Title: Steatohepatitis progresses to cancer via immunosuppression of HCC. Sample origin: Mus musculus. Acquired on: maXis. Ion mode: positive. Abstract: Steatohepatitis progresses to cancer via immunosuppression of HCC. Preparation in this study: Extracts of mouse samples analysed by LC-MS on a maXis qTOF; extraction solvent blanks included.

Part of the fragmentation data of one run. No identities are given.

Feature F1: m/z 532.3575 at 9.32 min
strong (>30%): 164.009 529.352 532.360
medium (5-30%): 119.089 120.966 155.090 241.170 261.101 309.176 316.185 338.217 449.269 474.130 500.260 507.566 512.352 529.427 530.372

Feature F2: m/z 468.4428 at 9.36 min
strong (>30%): 311.300 468.447
medium (5-30%): 98.983 123.116 135.121 177.088 183.051 269.242 328.322 337.212 368.356 412.340 413.352 431.357 432.265 449.369 466.333 466.823

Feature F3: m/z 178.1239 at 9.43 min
strong (>30%): 119.049 178.125
medium (5-30%): 97.965 121.065 134.078 137.093 154.914

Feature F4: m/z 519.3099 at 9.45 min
strong (>30%): 519.304
medium (5-30%): 177.038 179.109 195.002 224.172 251.025 350.759 405.376 427.255 480.274 480.373 485.262 503.404 516.340 516.370 517.265 517.305 517.373

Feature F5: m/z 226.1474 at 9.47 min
strong (>30%): 131.001 149.015 203.137 212.136
medium (5-30%): 83.084 95.084 109.108 112.998 125.134 155.101 172.037 178.002 184.030 194.097 194.118 203.101 207.136 209.037

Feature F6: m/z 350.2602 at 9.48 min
strong (>30%): 350.261
medium (5-30%): 85.100 109.109 112.029 131.001 223.049 224.054 231.146 295.198 313.207 331.218 347.112
weak (<5%): 97.101 121.033 146.874 314.204 328.750 336.202

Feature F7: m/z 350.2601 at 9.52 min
strong (>30%): 112.028 223.050 350.260
medium (5-30%): 112.075 131.001 137.073 167.028 205.165 231.142 295.196 311.154 314.207 326.394 329.159 331.215
weak (<5%): 272.062 296.193 337.206

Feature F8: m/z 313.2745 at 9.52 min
strong (>30%): 313.271
medium (5-30%): 79.053 85.099 95.084 150.095 166.166 245.078 256.290 311.165 311.200 311.269 311.291
weak (<5%): 91.052 139.890 155.138 178.010 268.978 299.154

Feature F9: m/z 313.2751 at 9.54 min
strong (>30%): 313.276
medium (5-30%): 81.067 82.068 83.048 84.079 95.086 100.111 111.121 125.132 128.157 163.148 252.207 265.249 283.163 285.003 295.213 296.115 311.291

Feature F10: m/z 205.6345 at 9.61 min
strong (>30%): 131.003 149.010 203.131
medium (5-30%): 82.979 94.069 98.974 112.993 123.117 148.983 165.087 166.099 167.021 185.103 194.131 194.992 203.845

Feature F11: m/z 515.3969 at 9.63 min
strong (>30%): 350.259 350.761
medium (5-30%): 112.028 131.001 142.028 223.050 231.145 295.194 313.208 351.262 387.245 513.357 515.395
weak (<5%): 240.149 314.214 331.217 473.299 512.384

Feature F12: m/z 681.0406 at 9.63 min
strong (>30%): 353.268
medium (5-30%): 350.260 350.760 354.271 515.401 515.902

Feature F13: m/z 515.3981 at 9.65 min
strong (>30%): 350.260 350.762 515.395
medium (5-30%): 131.002 142.027 231.143 295.200 313.208 331.219 351.266 387.244 473.297 513.304 513.353
weak (<5%): 223.051 351.763 359.762 512.303

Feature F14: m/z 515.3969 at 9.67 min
strong (>30%): 350.261 350.761
medium (5-30%): 142.027 223.050 231.145 313.206 331.215 351.261 359.265 387.244 513.357 515.391
weak (<5%): 295.198 332.225 501.395 512.298

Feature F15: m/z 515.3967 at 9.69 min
strong (>30%): 350.259 350.761
medium (5-30%): 142.028 231.144 313.207 331.214 351.263 387.237 513.356 515.392
weak (<5%): 295.192 359.269 499.380 512.348

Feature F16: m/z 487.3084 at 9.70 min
strong (>30%): 197.082 485.324 487.310
medium (5-30%): 95.087 119.047 121.099 151.075 163.073 163.110 191.136 198.087 206.062 213.169 231.093 235.172 237.115 263.123 290.186

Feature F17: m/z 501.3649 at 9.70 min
strong (>30%): 163.113 168.036 197.085 223.053 279.161 298.197 326.293 335.268 339.229 381.279 483.383 498.295 498.356 499.336 499.378
medium (5-30%): 95.079 175.064 219.103

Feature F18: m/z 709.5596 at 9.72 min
strong (>30%): 353.270 379.285
medium (5-30%): 354.274 377.261 380.287 707.495
weak (<5%): 195.139 313.279 321.668 383.168 528.903 541.425

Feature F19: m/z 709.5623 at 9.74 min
strong (>30%): 353.267 354.272 379.286
medium (5-30%): 313.271 350.258 380.289 541.426
weak (<5%): 343.195 363.319 367.198 377.271 380.251 516.831 707.495

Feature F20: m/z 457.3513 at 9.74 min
strong (>30%): 457.352
medium (5-30%): 85.028 144.097 354.197 455.312
weak (<5%): 99.080 120.086 123.081 139.146 210.160 211.117 295.192 303.164 313.152 331.226 360.741 397.328 400.181

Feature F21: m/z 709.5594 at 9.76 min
strong (>30%): 353.268 379.283
medium (5-30%): 354.270 380.287 707.509
weak (<5%): 207.109 312.143 313.276 322.239 347.182 352.804 355.221 355.285 380.252 420.988 706.443 706.583

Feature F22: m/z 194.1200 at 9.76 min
strong (>30%): 194.119
medium (5-30%): 84.053 128.047 132.049 135.042 136.047 138.113 148.980 152.849 152.934 153.020 178.099 181.109 190.050
weak (<5%): 82.008 122.104

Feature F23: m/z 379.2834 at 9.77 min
strong (>30%): 379.283
medium (5-30%): 145.101 177.171 203.183 205.154 261.261 328.672 336.124 343.192 361.196 367.716 377.126 377.273 377.323
weak (<5%): 123.081 163.112 221.206 287.133

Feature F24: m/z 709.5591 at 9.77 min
strong (>30%): 353.270 379.286
medium (5-30%): 313.266 354.273 380.291 706.503
weak (<5%): 355.267 377.255 467.318 675.950 707.515

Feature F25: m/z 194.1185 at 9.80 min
strong (>30%): 135.042 194.121
medium (5-30%): 81.977 107.054 111.985 120.021 125.990 136.046 136.064 146.988 148.971 150.060 153.062 161.092 181.104 181.851
weak (<5%): 133.086

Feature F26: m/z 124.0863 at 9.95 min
strong (>30%): 124.086
medium (5-30%): 101.956 105.930 115.959

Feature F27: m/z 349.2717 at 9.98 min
strong (>30%): 349.268
medium (5-30%): 109.100 119.087 151.145 162.039 165.119 185.070 201.159 253.105 331.326 347.252 347.296 347.350

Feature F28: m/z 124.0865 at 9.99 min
strong (>30%): 124.085
medium (5-30%): 83.060 84.034 116.972
weak (<5%): 119.957

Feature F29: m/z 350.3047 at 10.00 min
strong (>30%): 350.305
medium (5-30%): 161.175 164.024 177.091 188.135 192.132 219.089 223.038 281.092 289.139 289.964 293.167 301.708 316.239 318.133 339.223 348.178 348.290

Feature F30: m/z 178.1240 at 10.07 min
strong (>30%): 178.125
medium (5-30%): 91.051 104.055 114.948 119.050 137.091 154.936
weak (<5%): 137.923 153.937

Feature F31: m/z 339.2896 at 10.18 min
strong (>30%): 339.286
medium (5-30%): 83.083 111.118 149.050 166.068 176.984 205.147 241.236 264.972 275.194 281.112 282.898 311.293 319.184 324.987 328.198 337.180 337.254

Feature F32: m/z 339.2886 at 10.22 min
strong (>30%): 339.286
medium (5-30%): 144.995 292.257 293.115 337.125 337.274
weak (<5%): 116.984 146.961 149.018 181.105 206.198 237.290 279.239 285.256 295.230 296.237 302.201

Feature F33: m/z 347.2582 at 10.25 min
strong (>30%): 347.260
medium (5-30%): 177.079 184.111 203.094 237.117 263.091 275.102 283.210 331.266 345.217
weak (<5%): 253.257 279.233 309.304

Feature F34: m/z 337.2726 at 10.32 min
strong (>30%): 337.273
medium (5-30%): 294.233
weak (<5%): 100.030 109.098 110.099 189.006 195.130 209.886 226.160 240.243 257.246 303.226 303.739 313.211 314.208 335.177 335.218 335.301

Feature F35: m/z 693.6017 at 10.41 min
strong (>30%): 351.289 365.305
medium (5-30%): 352.293 366.308
weak (<5%): 353.296

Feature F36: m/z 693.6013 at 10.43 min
strong (>30%): 351.289 365.304
medium (5-30%): 352.293 363.291 366.310
weak (<5%): 353.297 691.508

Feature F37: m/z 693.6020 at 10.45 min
strong (>30%): 351.288 352.292 365.304
medium (5-30%): 121.103 279.234 346.287 363.299 366.299 370.661 690.506 690.578 691.466 691.508 691.528
weak (<5%): 119.087 365.857 367.278 690.180

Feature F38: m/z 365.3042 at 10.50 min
strong (>30%): 363.291 365.307
medium (5-30%): 339.226
weak (<5%): 154.917 155.000 175.099 233.117 240.163 270.984 284.849 313.208 321.217 325.087 363.380

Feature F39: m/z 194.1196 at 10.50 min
strong (>30%): 194.118
medium (5-30%): 120.082 123.081 125.109 135.046 142.829
weak (<5%): 166.092

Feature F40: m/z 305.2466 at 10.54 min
strong (>30%): 305.246
medium (5-30%): 93.072 113.059 121.100 123.117 177.148 204.094 268.228 289.262 303.228
weak (<5%): 151.147 178.943 179.112 220.872 230.091 259.138

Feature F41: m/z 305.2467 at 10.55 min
strong (>30%): 305.246
medium (5-30%): 97.065 97.077 97.101 117.069 212.229 261.222 274.141

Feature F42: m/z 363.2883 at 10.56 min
strong (>30%): 363.291
medium (5-30%): 165.129 204.073 339.221 340.223 343.215 361.210
weak (<5%): 98.103 196.974 199.029 222.050 231.054 270.229 297.116 323.265 324.107 329.839 361.153

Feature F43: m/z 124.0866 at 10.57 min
strong (>30%): 124.038 124.086
medium (5-30%): 123.090
weak (<5%): 123.056 123.115 123.959

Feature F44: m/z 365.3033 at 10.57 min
strong (>30%): 363.286 365.299
medium (5-30%): 154.132 202.822 295.037 339.225 341.225 363.388
weak (<5%): 86.088 90.976 113.130 127.056 137.130 149.131 204.083 230.155 262.164 363.171

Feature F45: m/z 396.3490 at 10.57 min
strong (>30%): 86.095 132.102 396.345
medium (5-30%): 99.042 350.339 378.338
weak (<5%): 87.093 95.086 133.102 135.065 162.135 193.081 277.102 292.263 336.178 378.145 379.320 394.201

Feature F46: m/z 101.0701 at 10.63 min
strong (>30%): 101.071
medium (5-30%): 97.026
weak (<5%): 98.008

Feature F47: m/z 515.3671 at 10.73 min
strong (>30%): 513.359 515.374
medium (5-30%): 290.185 512.337 512.372
weak (<5%): 176.141 205.085 223.128 245.136 278.124 317.189 342.319 356.264 386.318 476.981 496.380 512.430 513.801

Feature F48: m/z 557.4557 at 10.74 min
strong (>30%): 557.452
medium (5-30%): 95.083 121.100 123.117 223.063 279.232 355.073 371.097 373.102 378.293 378.798 379.297 520.336 524.455 539.425 539.475 555.402 555.450

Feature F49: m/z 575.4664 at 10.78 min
strong (>30%): 279.235 321.280 391.357 557.452 558.462 559.471 572.331 573.424 575.463
medium (5-30%): 111.118 125.093 159.079 161.132 181.130 280.234 541.460 555.446 573.364

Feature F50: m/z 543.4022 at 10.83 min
strong (>30%): 541.387 543.398
medium (5-30%): 525.400 540.369
weak (<5%): 121.102 140.071 149.101 205.118 219.139 241.121 307.250 355.188 540.427

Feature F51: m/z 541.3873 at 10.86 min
strong (>30%): 539.373 541.388
medium (5-30%): 171.114 180.113 201.126 225.059 247.240 386.189 523.400
weak (<5%): 189.130 190.159 257.142 276.957 330.158 411.319 481.178 539.485 539.878

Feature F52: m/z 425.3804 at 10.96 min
strong (>30%): 425.379
medium (5-30%): 107.086 109.101 111.081 133.100 153.125 159.109 161.133 165.094 175.156 187.152 189.170 205.198 339.303 353.210 385.226 407.376 423.227

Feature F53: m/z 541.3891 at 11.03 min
strong (>30%): 541.386
medium (5-30%): 128.050 165.087 177.119 180.112 234.137 262.156 263.138 304.206 390.861 435.480 522.447 523.397 525.402 538.410 539.361
weak (<5%): 194.987 219.097

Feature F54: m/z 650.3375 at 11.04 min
strong (>30%): 144.068 204.085 264.271 279.005 366.139 647.483 650.342
medium (5-30%): 121.103 138.054 186.077 209.020 236.989 252.271 281.001 339.024 371.328 647.450 648.496

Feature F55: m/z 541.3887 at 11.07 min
strong (>30%): 541.387
medium (5-30%): 189.132 234.120 262.156 290.183 539.372
weak (<5%): 165.082 180.112 191.108 192.107 219.096 263.151 291.200 316.210 360.185 483.345 539.318 539.433

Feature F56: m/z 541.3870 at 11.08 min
strong (>30%): 541.385
medium (5-30%): 133.104 137.027 234.124 262.161 290.187 539.370 539.425
weak (<5%): 135.116 180.073 191.113 195.142 260.130 263.166 302.220 330.248 522.387 531.881

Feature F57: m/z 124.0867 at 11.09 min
strong (>30%): 124.038 124.087
medium (5-30%): 123.092
weak (<5%): 123.047 123.965

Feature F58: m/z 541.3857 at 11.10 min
strong (>30%): 541.387
medium (5-30%): 539.333 539.376
weak (<5%): 106.064 123.083 163.070 178.098 193.124 203.140 209.151 247.134 262.157 521.284 522.530 523.379 525.396 538.350 539.436

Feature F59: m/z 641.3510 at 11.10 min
strong (>30%): 186.074 204.084 638.443 639.460 641.354
medium (5-30%): 101.068 264.271 297.261 319.244 450.291 458.790 459.212 459.786 544.350 603.378 621.497 638.543 639.259

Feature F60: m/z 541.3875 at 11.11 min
strong (>30%): 541.386
medium (5-30%): 539.365
weak (<5%): 123.085 152.089 163.075 163.886 189.124 190.011 233.112 234.127 262.161 318.219 319.219 522.420 524.386 538.318 538.439 539.418

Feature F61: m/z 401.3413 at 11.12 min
strong (>30%): 401.345
medium (5-30%): 81.069 85.101 148.087 154.042 157.132 159.087 169.099 175.102 184.094 212.149 217.194 236.113 299.168 381.347 383.329 384.334 399.307

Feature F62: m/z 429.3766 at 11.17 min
strong (>30%): 165.093
medium (5-30%): 95.083 120.080 137.095 166.095 167.093 427.304 429.381
weak (<5%): 163.075 165.181 167.000 173.099 205.123 211.184 226.959 245.150 295.032 370.350

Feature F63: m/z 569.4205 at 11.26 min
strong (>30%): 569.420
medium (5-30%): 425.408 553.394 555.434 566.423 567.402
weak (<5%): 117.949 177.088 226.050 251.203 357.283 378.263 387.337 411.332 548.392 549.403 553.436 567.470

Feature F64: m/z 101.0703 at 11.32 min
strong (>30%): 100.076 101.069
medium (5-30%): 100.046 100.114

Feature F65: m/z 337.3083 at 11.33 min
strong (>30%): 337.310
medium (5-30%): 317.298 335.302
weak (<5%): 85.099 101.074 121.075 132.101 136.077 138.082 144.904 149.105 210.217 234.202 235.130 275.270 280.105 281.072 298.116

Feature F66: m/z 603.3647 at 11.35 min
strong (>30%): 600.466 601.477 603.366
medium (5-30%): 95.085 279.231 305.251 417.383 583.483 601.372
weak (<5%): 81.029 183.116 277.224 425.143 582.464 589.484 599.466 600.409 601.305

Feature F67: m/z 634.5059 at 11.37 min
strong (>30%): 81.068 279.235 452.349 631.389 631.446 631.499 632.487 634.511
medium (5-30%): 121.099 163.151 173.132 335.159 336.154 337.167 398.341 498.396 613.454 616.483

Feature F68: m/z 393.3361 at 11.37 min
strong (>30%): 393.335
medium (5-30%): 107.047 111.114 119.088 158.960 229.000 265.049 302.213 354.288 391.244
weak (<5%): 199.029 210.137 271.247 320.188 332.964 374.272 375.285 391.320

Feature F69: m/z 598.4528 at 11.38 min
strong (>30%): 598.454
medium (5-30%): 115.085 219.139 220.142 316.210 318.219 319.221 337.286 595.430 596.438
weak (<5%): 83.083 189.131 234.120 247.128 279.234 394.851 578.499 581.456

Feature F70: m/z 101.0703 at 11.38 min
strong (>30%): 101.069
medium (5-30%): 85.025 98.006

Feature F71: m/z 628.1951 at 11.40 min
strong (>30%): 223.064 285.012 299.062 355.072 371.102 445.122
medium (5-30%): 224.066 225.045 267.004 281.054 297.084 300.064 356.074 372.103 373.103 374.099 429.097 625.492

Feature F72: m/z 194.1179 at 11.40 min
strong (>30%): 194.116
medium (5-30%): 135.046 188.017
weak (<5%): 92.047

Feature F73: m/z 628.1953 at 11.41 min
strong (>30%): 355.072 371.104 372.107
medium (5-30%): 223.067 224.066 225.044 266.997 281.053 285.012 297.084 298.079 299.063 356.071 357.073 373.102 429.095 445.124 446.124

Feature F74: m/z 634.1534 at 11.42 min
strong (>30%): 634.153
medium (5-30%): 121.099 203.021 223.071 225.055 226.044 267.091 279.229 335.158 356.072 373.101 374.101 434.347 616.513 631.386 631.449 632.402 632.453
